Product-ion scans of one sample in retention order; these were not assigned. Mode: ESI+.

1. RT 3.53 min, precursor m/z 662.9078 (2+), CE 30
184.0732 <100> 185.0767 <5> 216.1228 <9> 662.9071 <7>

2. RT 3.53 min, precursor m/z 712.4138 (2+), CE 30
147.6225 <5> 159.0653 <13> 166.1596 <14> 184.0732 <100> 190.2392 <6> 202.1073 <18> 216.1228 <90> 217.1261 <7> 256.1544 <7> 284.1880 <7> 284.6819 <6> 298.2013 <20> 299.2019 <6> 325.7217 <8> 356.7057 <11> 360.1658 <19> 391.7447 <8> 397.7470 <7> 429.2375 <7> 432.7811 <7> 463.7650 <11> 464.7701 <6> 485.2841 <11> 499.3051 <10> 504.7990 <8> 533.3387 <11> 605.3568 <21> 605.8555 <12> 688.7349 <6> 712.4133 <59> 1126.6156 <14> 1127.6185 <9> 1168.7084 <8>

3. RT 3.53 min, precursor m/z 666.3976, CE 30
184.0732 <100>

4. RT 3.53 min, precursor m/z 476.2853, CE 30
59.0604 <93> 85.9164 <100> 364.1770 <90>

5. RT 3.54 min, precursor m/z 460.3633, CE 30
59.0605 <38> 88.1117 <73> 97.0656 <37> 102.1283 <45> 119.0857 <100> 309.6835 <33> 364.0821 <33>

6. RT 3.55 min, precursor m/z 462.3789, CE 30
62.0452 <36> 63.0468 <41> 88.1119 <100> 102.1277 <70> 109.1007 <53> 123.0809 <58> 144.1017 <51> 171.1649 <42>

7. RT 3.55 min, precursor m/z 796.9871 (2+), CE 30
159.0653 <8> 166.1590 <14> 184.0733 <83> 184.1695 <30> 185.0771 <5> 202.1064 <17> 216.1232 <51> 284.1872 <6> 285.1826 <12> 298.2031 <6> 302.1978 <5> 360.1631 <17> 375.7632 <6> 385.2690 <11> 406.7494 <6> 485.2854 <7> 498.2944 <8> 517.3559 <6> 548.3344 <7> 548.8380 <8> 589.3793 <10> 605.3530 <6> 617.9069 <6> 646.3951 <12> 646.8979 <5> 689.9260 <12> 690.4318 <11> 746.9406 <8> 747.4373 <6> 796.9875 <100> 1126.6312 <8> 1151.7278 <6> 1295.7880 <9> 1296.7931 <9> 1409.8235 <6> 1410.8087 <6>

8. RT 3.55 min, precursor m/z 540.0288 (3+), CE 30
168.3877 <5> 177.1122 <9> 202.1069 <26> 246.2051 <5> 284.1859 <15> 285.1822 <8> 327.2002 <20> 334.7268 <41> 335.2307 <13> 335.7374 <5> 375.7693 <8> 376.2713 <9> 385.2695 <6> 402.2181 <6> 439.6331 <7> 476.3177 <15> 476.8203 <9> 485.2862 <16> 517.3582 <9> 540.0302 <100> 567.3630 <5> 567.6279 <5> 585.3777 <19> 586.3806 <9> 717.9579 <41> 718.4627 <23> 718.9673 <15> 768.4623 <5> 868.5519 <15> 869.5535 <7> 1151.7363 <5> 1251.7426 <6>

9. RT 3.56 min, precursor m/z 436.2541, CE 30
66.9545 <88> 88.1119 <100> 95.9097 <78> 123.1170 <96> 144.8682 <97> 162.0317 <78> 171.8247 <79>

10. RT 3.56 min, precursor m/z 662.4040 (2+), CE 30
184.0732 <100> 185.0770 <5> 664.4166 <9>

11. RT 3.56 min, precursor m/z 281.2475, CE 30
104.9917 <100> 123.0800 <62> 151.1129 <49> 231.1845 <41>

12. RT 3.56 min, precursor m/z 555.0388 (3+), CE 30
158.1744 <28> 166.8042 <24> 180.4805 <22> 202.1070 <36> 237.0193 <24> 327.2899 <73> 338.5642 <24> 521.6827 <25> 555.0389 <100> 739.9812 <32>

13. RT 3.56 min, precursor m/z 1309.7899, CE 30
166.1599 <22> 184.0734 <31> 216.1231 <71> 246.1344 <56> 499.3040 <19> 529.3101 <28> 837.9139 <17> 894.5774 <24> 967.3352 <20> 1095.6628 <17> 1210.0278 <17> 1309.7812 <100>

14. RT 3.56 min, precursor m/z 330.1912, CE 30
63.8427 <83> 65.2996 <97> 67.9578 <88> 72.9683 <100> 89.3270 <83> 95.6260 <90> 98.9321 <89>

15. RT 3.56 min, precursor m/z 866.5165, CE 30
184.0732 <100> 683.4521 <5>

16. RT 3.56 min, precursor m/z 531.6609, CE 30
119.0854 <100> 120.0887 <7> 133.0646 <13>

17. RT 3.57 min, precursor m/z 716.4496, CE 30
120.0573 <7> 184.0732 <100>

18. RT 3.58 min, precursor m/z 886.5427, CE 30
184.0731 <100> 185.0764 <4>

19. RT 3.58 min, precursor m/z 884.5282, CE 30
184.0732 <100>

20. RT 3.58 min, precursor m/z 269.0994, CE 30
50.9942 <22> 109.1012 <34> 123.0802 <40> 123.1173 <40> 237.0730 <26> 269.0992 <100>

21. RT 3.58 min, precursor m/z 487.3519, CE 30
59.0606 <37> 88.1127 <29> 346.3328 <100>

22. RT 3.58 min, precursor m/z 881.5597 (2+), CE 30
166.1595 <8> 184.0733 <99> 184.1699 <33> 185.0776 <7> 202.1088 <7> 285.1828 <10> 385.2718 <11> 467.3436 <4> 529.3109 <6> 589.3680 <5> 649.9865 <5> 689.9257 <8> 730.9663 <10> 731.4766 <9> 751.5290 <5> 831.5122 <17> 860.5203 <6> 881.5645 <100> 1295.7670 <11>

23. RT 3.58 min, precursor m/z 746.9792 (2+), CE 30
184.0731 <100> 184.1696 <5> 185.0765 <6> 216.1226 <7> 746.9797 <19>

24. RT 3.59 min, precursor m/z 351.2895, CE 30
81.0699 <35> 83.0853 <36> 95.0858 <48> 97.1011 <59> 109.1010 <100> 123.0807 <42> 123.1171 <38> 137.1331 <31> 165.1639 <41> 171.0372 <33> 184.0738 <44> 335.2950 <49>

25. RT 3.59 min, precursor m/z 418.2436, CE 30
59.9462 <58> 88.1122 <100> 97.0647 <75> 361.4124 <60>

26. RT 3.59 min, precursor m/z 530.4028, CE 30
119.0853 <100> 133.0647 <15> 184.0736 <5>

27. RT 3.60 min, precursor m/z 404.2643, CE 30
63.9803 <41> 88.1119 <100> 99.0447 <37> 123.0808 <43> 192.2202 <36> 244.2413 <35>

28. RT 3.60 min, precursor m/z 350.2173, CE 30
57.0698 <38> 89.0594 <53> 151.0965 <60> 184.0743 <100> 219.9609 <30> 262.1901 <32> 300.2584 <34>

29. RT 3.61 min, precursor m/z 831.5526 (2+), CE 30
184.0733 <100> 184.1702 <10> 185.0769 <9> 639.9073 <5> 680.9620 <6> 681.4589 <4> 831.5550 <52> 1478.9460 <5>

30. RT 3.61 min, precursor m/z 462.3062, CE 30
59.0602 <46> 86.9118 <44> 88.1119 <100> 102.1278 <64> 123.0807 <57> 144.1021 <38> 163.9527 <36> 267.9704 <40>

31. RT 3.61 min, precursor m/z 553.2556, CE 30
59.0602 <36> 88.1117 <47> 102.0549 <41> 327.2912 <42> 412.3145 <67> 553.2574 <100>

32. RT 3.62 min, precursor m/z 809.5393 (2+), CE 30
166.1585 <8> 184.0731 <46> 184.1693 <29> 202.1071 <13> 284.1859 <6> 285.1812 <10> 302.1950 <9> 367.2592 <4> 385.2692 <18> 386.2726 <4> 467.3532 <6> 476.3171 <4> 476.8163 <4> 485.2860 <6> 517.3577 <12> 517.8611 <8> 567.3627 <5> 617.9045 <11> 618.4046 <9> 618.9108 <4> 658.9435 <17> 659.4485 <17> 659.9456 <5> 668.4441 <5> 759.4984 <5> 760.0033 <5> 768.4614 <4> 809.5386 <100> 811.0410 <8> 850.5393 <3> 868.5544 <4> 1151.7313 <11> 1152.7299 <9> 1434.9073 <15> 1435.9169 <15> 1436.8983 <7>

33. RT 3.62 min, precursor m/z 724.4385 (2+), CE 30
166.1588 <12> 184.0733 <41> 184.1696 <8> 202.1073 <33> 216.1229 <100> 217.1266 <11> 284.1858 <17> 285.1816 <17> 298.2011 <17> 367.2593 <8> 375.7684 <10> 385.2714 <15> 476.3172 <17> 476.8167 <10> 485.2877 <13> 499.3015 <11> 517.3566 <18> 517.8559 <15> 533.3327 <11> 533.8314 <8> 567.3668 <10> 574.3672 <9> 617.9062 <23> 618.4072 <23> 618.9095 <8> 725.9694 <66> 726.4688 <9> 768.4637 <15> 769.4653 <8> 850.5465 <8> 868.5458 <12> 869.5605 <9> 1151.7253 <22> 1152.7294 <12> 1265.7666 <23> 1266.7610 <21>

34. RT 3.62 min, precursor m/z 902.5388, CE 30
184.0731 <100>

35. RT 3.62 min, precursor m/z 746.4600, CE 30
89.0597 <5> 133.0857 <5> 184.0731 <100> 746.4592 <4>

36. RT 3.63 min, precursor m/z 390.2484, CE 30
66.0283 <67> 88.1116 <94> 143.0389 <65> 149.0228 <100> 169.0862 <93> 260.8785 <74>

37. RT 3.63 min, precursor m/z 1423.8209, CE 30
166.1592 <23> 184.0733 <10> 202.1059 <8> 216.1231 <100> 285.1801 <16> 298.2015 <29> 360.1654 <16> 390.8420 <9> 399.9837 <9> 499.2992 <22> 505.1655 <9> 537.3127 <9> 581.3793 <11> 643.3388 <12> 802.8182 <10> 926.5305 <10> 1015.4990 <8> 1209.7041 <28> 1423.8351 <89>

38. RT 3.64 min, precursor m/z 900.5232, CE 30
184.0732 <100> 717.4666 <4>

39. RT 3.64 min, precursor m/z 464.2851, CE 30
51.9055 <32> 58.9270 <31> 88.1122 <40> 97.0648 <37> 114.0658 <29> 123.0807 <63> 171.1381 <100> 202.1078 <36> 438.1403 <34>

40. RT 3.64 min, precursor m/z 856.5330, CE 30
184.0731 <100>

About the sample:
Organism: Caenorhabditis elegans
Acquired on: Thermo Orbitrap ID-X Tribrid
Medium: NGM plates with OP50, 51 mM NaCl
Genotype: osm-8(dr170) mutant
Time: day 1 adult
Material: whole worms (day 1 adults)
Method: positive mode lipidomics, C18
Run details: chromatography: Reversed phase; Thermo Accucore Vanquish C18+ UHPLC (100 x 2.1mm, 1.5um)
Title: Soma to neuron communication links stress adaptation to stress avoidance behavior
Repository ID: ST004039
